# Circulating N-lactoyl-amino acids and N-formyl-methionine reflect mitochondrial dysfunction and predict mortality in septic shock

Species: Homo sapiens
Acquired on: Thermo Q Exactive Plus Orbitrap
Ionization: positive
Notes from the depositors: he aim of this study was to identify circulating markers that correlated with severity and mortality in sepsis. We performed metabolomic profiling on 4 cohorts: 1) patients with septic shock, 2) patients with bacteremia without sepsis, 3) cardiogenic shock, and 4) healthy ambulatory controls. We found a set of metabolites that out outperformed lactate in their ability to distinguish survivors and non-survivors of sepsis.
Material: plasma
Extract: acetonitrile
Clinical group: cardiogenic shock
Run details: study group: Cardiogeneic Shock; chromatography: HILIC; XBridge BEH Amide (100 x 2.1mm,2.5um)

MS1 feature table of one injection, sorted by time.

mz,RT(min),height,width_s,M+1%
118.065,2.93,1.1e6,21,-
430.265,2.93,6.9e5,15,45
374.181,2.93,6.0e5,19,20
438.116,2.93,4.3e5,14,22
930.547,2.93,2.4e5,15,44
207.059,2.93,1.8e5,20,-
162.055,2.93,1.5e5,19,-
386.238,2.93,1.4e5,14,-
194.085,2.93,1.1e5,8,-
181.122,2.93,1.0e5,18,-
102.055,2.93,1.0e5,12,-
494.045,2.93,9.7e4,13,-
245.092,2.93,9.7e4,19,-
525.325,2.93,8.9e4,16,-
395.110,2.93,8.7e4,11,-
289.252,2.93,7.7e4,29,-
490.207,2.95,1.8e6,21,27
452.278,2.95,1.6e6,17,47
422.142,2.95,1.5e6,19,19
402.233,2.95,1.1e6,13,23
281.113,2.95,1.1e6,14,-
450.321,2.95,1.0e6,29,27
446.259,2.95,9.6e5,13,18
224.128,2.95,8.9e5,22,15
432.311,2.95,7.8e5,30,23
281.105,2.95,7.5e5,12,15
584.259,2.95,6.7e5,18,-
379.136,2.95,6.0e5,15,16
512.189,2.95,5.2e5,17,-
490.285,2.95,5.2e5,14,-
414.300,2.95,4.4e5,30,33
479.229,2.95,4.4e5,17,30
510.305,2.95,3.6e5,14,-
974.574,2.95,3.3e5,14,49
520.795,2.95,2.3e5,13,58
886.521,2.95,2.1e5,14,42
400.160,2.95,2.0e5,20,-
125.071,2.95,1.8e5,26,-
407.189,2.95,1.7e5,12,-
319.069,2.95,1.7e5,14,-
543.309,2.95,1.5e5,15,-
523.288,2.95,1.3e5,19,-
663.403,2.95,1.2e5,21,-
498.782,2.95,1.2e5,15,-
197.084,2.95,1.2e5,7,-
100.039,2.95,1.2e5,13,-
187.108,2.95,1.1e5,6,-
139.048,2.95,1.1e5,8,-
516.300,2.95,1.1e5,8,-
569.351,2.95,1.1e5,11,-
215.070,2.95,9.5e4,7,-
451.215,2.95,8.7e4,7,-
145.076,2.95,8.3e4,9,-
595.348,2.95,8.1e4,11,-
245.186,2.95,8.0e4,12,-
303.095,2.97,9.9e5,14,14
358.207,2.97,9.0e5,13,16
341.180,2.97,5.6e5,14,18
86.060,2.97,4.9e5,11,-
112.051,2.97,4.8e5,12,-
465.777,2.97,4.0e5,14,15
166.072,2.97,3.5e5,9,-
363.162,2.97,2.6e5,12,-
202.086,2.97,2.6e5,20,-
385.207,2.97,2.1e5,14,-
163.112,2.97,2.0e5,21,-
467.348,2.97,1.9e5,28,34
195.076,2.97,1.6e5,24,-
560.327,2.97,1.3e5,15,-
218.081,2.97,1.2e5,18,-
120.044,2.97,1.2e5,14,-
767.488,2.97,1.1e5,13,-
188.054,2.97,1.1e5,8,-
572.364,2.97,1.1e5,11,-
386.124,2.97,1.1e5,18,-
121.028,2.97,1.1e5,20,-
528.162,2.97,1.0e5,11,-
800.256,2.97,1.0e5,8,-
259.165,2.97,9.5e4,13,-
375.098,2.97,8.4e4,14,-
319.136,2.99,5.7e5,14,-
314.181,2.99,2.4e5,12,-
202.180,2.99,1.9e5,7,-
346.112,2.99,1.2e5,9,-
479.778,2.99,9.3e4,12,-
476.768,2.99,7.5e4,13,-
154.061,3.01,1.7e6,11,7
286.103,3.01,1.6e6,11,11
321.059,3.01,1.3e6,12,13
324.059,3.01,1.1e6,12,13
297.154,3.01,1.1e6,12,14
487.790,3.01,5.4e5,17,63
534.313,3.01,3.1e5,15,33
359.124,3.01,2.3e5,19,-
315.134,3.01,2.0e5,17,-
136.062,3.01,2.0e5,12,-
482.238,3.01,1.9e5,14,-
587.182,3.01,1.9e5,9,-
550.795,3.01,1.9e5,13,-
578.337,3.01,1.6e5,14,-
590.181,3.01,1.3e5,8,-
491.289,3.01,1.2e5,11,-
538.314,3.01,1.0e5,9,-
135.080,3.01,9.7e4,18,-
528.263,3.01,8.1e4,9,-
583.255,3.03,1.8e6,17,-
246.108,3.03,1.1e6,8,11
553.829,3.03,9.2e5,14,49
531.817,3.03,8.5e5,13,53
509.803,3.03,6.7e5,17,25
597.855,3.03,5.5e5,16,-
341.157,3.03,3.7e5,12,-
542.807,3.03,3.6e5,15,31
75.055,3.03,2.2e5,25,-
513.193,3.03,1.4e5,14,-
562.380,3.03,1.4e5,12,-
282.117,3.03,1.3e5,14,-
582.246,3.03,1.2e5,12,-
285.123,3.03,1.1e5,19,-
528.782,3.03,9.6e4,15,-
101.071,3.03,8.2e4,47,-
591.364,3.03,7.5e4,15,-
594.821,3.05,4.0e5,14,-
424.933,3.05,4.0e5,15,-
218.048,3.05,3.6e5,11,-
582.341,3.05,2.0e5,17,-
440.611,3.05,2.0e5,11,-
576.846,3.05,1.9e5,14,-
554.145,3.05,1.8e5,12,-
214.068,3.05,1.6e5,8,-
430.295,3.05,1.3e5,12,-
586.862,3.05,1.1e5,12,-
320.140,3.05,9.3e4,11,-
508.061,3.05,9.2e4,11,-
430.161,3.05,8.9e4,17,-
156.077,3.05,8.9e4,6,-
150.055,3.05,8.7e4,9,-
146.087,3.05,8.1e4,9,-
74.710,3.07,1.4e6,6,-
608.846,3.07,6.6e5,14,27
586.834,3.07,6.4e5,14,53
403.087,3.07,5.1e5,20,21
564.820,3.07,4.5e5,18,55
638.846,3.07,4.2e5,11,59
305.197,3.07,3.9e5,8,-
616.833,3.07,3.5e5,14,-
626.366,3.07,3.4e5,13,-
660.860,3.07,3.3e5,11,41
604.353,3.07,2.6e5,18,-
572.808,3.07,2.6e5,15,43
279.131,3.07,2.5e5,8,-
74.709,3.07,2.1e5,9,-
199.001,3.07,2.0e5,21,-
492.224,3.07,1.8e5,18,-
532.819,3.07,1.6e5,14,-
567.332,3.07,1.6e5,7,-
174.998,3.07,9.3e4,5,-
591.317,3.07,7.5e4,9,-
224.029,3.09,1.3e6,20,-
122.081,3.09,6.2e5,19,-
79.602,3.09,4.4e5,5,-
598.357,3.09,3.9e5,18,45
441.124,3.09,3.8e5,5,-
257.149,3.09,3.3e5,8,-
652.902,3.09,2.9e5,15,-
425.069,3.09,2.9e5,20,-
433.933,3.09,2.7e5,12,-
444.124,3.09,2.6e5,18,-
79.658,3.09,2.6e5,5,-
479.210,3.09,1.7e5,7,-
500.190,3.09,1.7e5,6,-
394.147,3.09,1.4e5,17,-
121.065,3.09,1.1e5,21,-
337.142,3.09,1.0e5,18,-
565.824,3.09,9.8e4,13,-
200.997,3.09,8.4e4,18,-
72.376,3.11,5.3e5,8,-
200.054,3.11,4.5e5,5,-
77.267,3.11,3.3e5,7,-
235.108,3.11,3.2e5,6,-
269.126,3.11,3.1e5,6,-
240.003,3.11,2.8e5,20,-
481.217,3.11,1.7e5,11,-
767.348,3.11,1.3e5,12,-
74.060,3.11,1.3e5,62,-
275.110,3.13,4.8e5,8,-
273.084,3.13,4.4e5,5,-
253.128,3.13,3.7e5,11,-
650.452,3.13,3.1e5,13,-
485.286,3.13,2.9e5,6,-
617.336,3.13,2.7e5,12,-
181.010,3.13,2.2e5,5,-
608.875,3.13,1.9e5,9,-
104.992,3.13,1.6e5,18,-
604.855,3.13,1.6e5,12,-
545.308,3.13,1.6e5,12,-
419.257,3.13,1.4e5,11,-
567.826,3.13,1.2e5,12,-
188.070,3.15,1.7e6,11,8
652.401,3.15,9.6e5,16,-
630.860,3.15,7.5e5,14,73
274.201,3.15,6.9e5,12,-
138.043,3.15,4.5e5,6,-
648.379,3.15,4.3e5,19,-
609.348,3.15,4.2e5,13,-
704.884,3.15,3.7e5,9,55
682.872,3.15,3.7e5,11,83
692.907,3.15,2.9e5,19,67
661.362,3.15,2.8e5,11,48
425.267,3.15,2.6e5,15,-
726.898,3.15,1.5e5,12,87
621.391,3.15,1.5e5,13,-
172.072,3.15,1.4e5,62,-
157.093,3.15,8.7e4,9,-
72.320,3.17,1.7e6,12,-
439.608,3.17,1.7e6,18,61
74.766,3.17,1.6e6,15,-
674.886,3.17,8.8e5,18,-
575.843,3.17,8.7e5,19,62
652.873,3.17,8.6e5,14,75
641.881,3.17,7.7e5,14,67
619.868,3.17,7.2e5,11,-
257.113,3.17,7.1e5,8,-
72.376,3.17,6.7e5,7,-
74.822,3.17,6.3e5,14,-
484.971,3.17,5.4e5,16,-
360.274,3.17,5.4e5,13,31
448.943,3.17,5.0e5,13,-
396.162,3.17,3.7e5,6,-
589.349,3.17,2.6e5,7,-
499.961,3.17,2.5e5,9,-
470.611,3.17,2.4e5,8,-
146.060,3.17,1.5e5,6,-
194.118,3.17,1.3e5,59,-
162.596,3.17,1.1e5,8,-
463.283,3.19,8.6e5,16,-
360.202,3.19,7.1e5,6,-
82.103,3.19,5.6e5,8,-
77.268,3.19,4.8e5,12,-
113.034,3.19,4.8e5,8,-
72.263,3.19,4.4e5,18,-
451.934,3.19,3.7e5,9,-
611.357,3.19,3.7e5,12,-
84.549,3.19,2.3e5,13,-
114.052,3.21,1.3e6,6,-
370.172,3.21,1.0e6,8,-
696.899,3.21,7.0e5,16,77
478.627,3.21,6.3e5,8,-
670.392,3.21,5.3e5,15,82
620.872,3.21,5.1e5,12,-
708.427,3.21,3.6e5,15,-
77.155,3.21,3.5e5,15,-
513.219,3.21,2.9e5,7,-
718.941,3.21,2.1e5,16,-
719.915,3.21,2.0e5,12,-
152.022,3.23,1.3e6,9,-
172.119,3.23,7.7e5,12,-
698.410,3.23,7.0e5,9,67
692.406,3.23,5.0e5,20,-
685.906,3.23,5.0e5,15,-
714.419,3.23,3.9e5,22,90
457.605,3.23,3.9e5,6,-
736.933,3.23,2.9e5,14,-
86.070,3.23,2.2e5,10,-
74.821,3.23,2.0e5,15,-
785.453,3.23,1.8e5,14,-
77.212,3.25,1.3e6,14,-
79.658,3.25,1.0e6,12,-
307.065,3.25,8.3e5,8,-
448.608,3.25,8.2e5,15,-
463.618,3.25,7.1e5,15,74
79.714,3.25,4.7e5,10,-
675.388,3.25,4.6e5,19,45
696.927,3.25,3.8e5,12,-
420.124,3.25,3.6e5,5,-
676.397,3.25,3.3e5,9,103
82.159,3.25,3.1e5,12,-
194.007,3.25,3.0e5,7,-
394.172,3.25,2.8e5,10,-
86.995,3.25,2.7e5,10,-
730.443,3.25,2.6e5,9,-
751.953,3.25,2.6e5,14,-
496.966,3.25,2.3e5,15,-
516.639,3.25,2.2e5,15,-
603.266,3.27,1.7e6,9,32
764.450,3.27,1.5e6,7,55
79.602,3.27,1.5e6,15,-
477.959,3.27,1.4e6,13,104
742.436,3.27,1.3e6,8,67
786.464,3.27,1.2e6,8,86
82.048,3.27,1.1e6,15,-
339.141,3.27,1.1e6,9,21
499.647,3.27,8.8e5,12,-
720.423,3.27,8.0e5,9,92
82.104,3.27,7.8e5,8,-
84.494,3.27,7.1e5,7,-
763.439,3.27,6.1e5,9,-
358.259,3.27,5.5e5,10,-
718.911,3.27,5.4e5,14,98
663.895,3.27,5.2e5,15,65
591.265,3.27,5.0e5,10,-
620.371,3.27,4.7e5,19,-
86.071,3.27,4.4e5,8,-
155.093,3.27,4.0e5,12,-
470.296,3.27,3.5e5,16,-
758.445,3.27,3.3e5,16,-
302.196,3.27,3.2e5,9,-
309.062,3.27,3.1e5,7,-
82.047,3.27,2.5e5,19,-
84.605,3.27,2.3e5,8,-
508.312,3.27,2.1e5,15,-
79.769,3.27,1.9e5,9,-
507.310,3.29,1.1e6,19,83
808.476,3.29,9.7e5,9,89
736.432,3.29,5.3e5,9,-
740.925,3.29,5.2e5,8,73
84.550,3.29,5.1e5,13,-
213.134,3.29,4.9e5,8,-
112.050,3.29,4.6e5,14,-
226.082,3.29,4.4e5,12,-
99.043,3.29,3.8e5,12,-
371.167,3.29,3.7e5,9,-
516.648,3.29,3.3e5,6,-
114.734,3.29,3.2e5,9,-
522.988,3.29,3.1e5,12,-
780.457,3.29,3.1e5,14,-
751.938,3.29,2.7e5,7,-
89.385,3.29,2.5e5,5,-
466.941,3.29,2.1e5,14,-
87.051,3.29,1.9e5,14,-
521.985,3.31,1.0e6,9,93
830.489,3.31,7.3e5,5,67
540.992,3.31,6.4e5,7,-
852.501,3.31,5.6e5,6,64
489.937,3.31,5.6e5,15,-
526.317,3.31,5.0e5,15,80
472.281,3.31,4.2e5,10,-
86.995,3.31,4.0e5,9,-
511.641,3.31,3.8e5,17,92
806.493,3.31,3.3e5,11,-
529.332,3.31,3.2e5,3,-
806.963,3.31,2.6e5,8,-
89.441,3.31,1.9e5,8,-
114.106,3.33,1.4e6,13,-
543.673,3.33,9.9e5,12,-
536.995,3.33,6.3e5,12,-
86.940,3.33,5.0e5,12,-
762.938,3.33,4.0e5,13,-
495.957,3.33,4.0e5,7,-
707.923,3.33,3.8e5,8,-
784.951,3.33,3.1e5,14,-
552.005,3.33,2.8e5,11,-
531.324,3.33,2.8e5,14,-
573.358,3.33,2.2e5,6,-
758.948,3.33,1.7e5,19,-
91.831,3.33,1.4e5,6,-
91.887,3.33,1.3e5,14,-
686.410,3.34,4.1e5,17,-
566.012,3.34,3.4e5,7,-
537.330,3.34,2.4e5,18,-
585.687,3.34,1.1e5,20,-
551.336,3.36,4.9e5,14,-
193.079,3.36,3.7e5,15,-
570.343,3.36,3.7e5,10,79
200.074,3.36,3.2e5,9,-
481.617,3.36,2.8e5,9,-
486.959,3.36,2.0e5,7,110
824.989,3.36,1.4e5,13,-
89.497,3.36,1.1e5,6,-
870.526,3.38,1.8e6,19,72
528.998,3.38,7.6e5,16,-
602.040,3.38,7.2e5,18,-
522.654,3.38,5.3e5,15,-
555.668,3.38,3.4e5,20,104
284.185,3.38,3.0e5,13,-
599.694,3.38,2.1e5,25,-
600.363,3.38,1.7e5,10,-
94.277,3.38,1.0e5,12,-
312.130,3.40,1.1e6,9,22
478.207,3.40,6.4e5,15,35
536.661,3.40,4.2e5,22,-
272.186,3.40,3.9e5,14,-
180.088,3.40,3.3e5,8,-
501.635,3.40,2.9e5,8,-
585.018,3.40,2.7e5,15,-
426.321,3.40,2.1e5,23,-
269.074,3.40,1.1e5,7,-
497.301,3.40,9.3e4,10,-
601.706,3.42,1.8e6,20,-
892.539,3.42,8.5e5,22,81
142.086,3.42,5.9e5,11,-
157.061,3.42,2.6e5,11,-
602.375,3.42,2.6e5,15,-
133.050,3.42,2.2e5,10,-
156.077,3.42,2.0e5,11,-
433.160,3.42,1.9e5,12,-
560.673,3.42,1.7e5,13,-
223.096,3.42,1.7e5,7,-
530.977,3.42,1.4e5,12,-
229.082,3.44,4.9e5,8,-
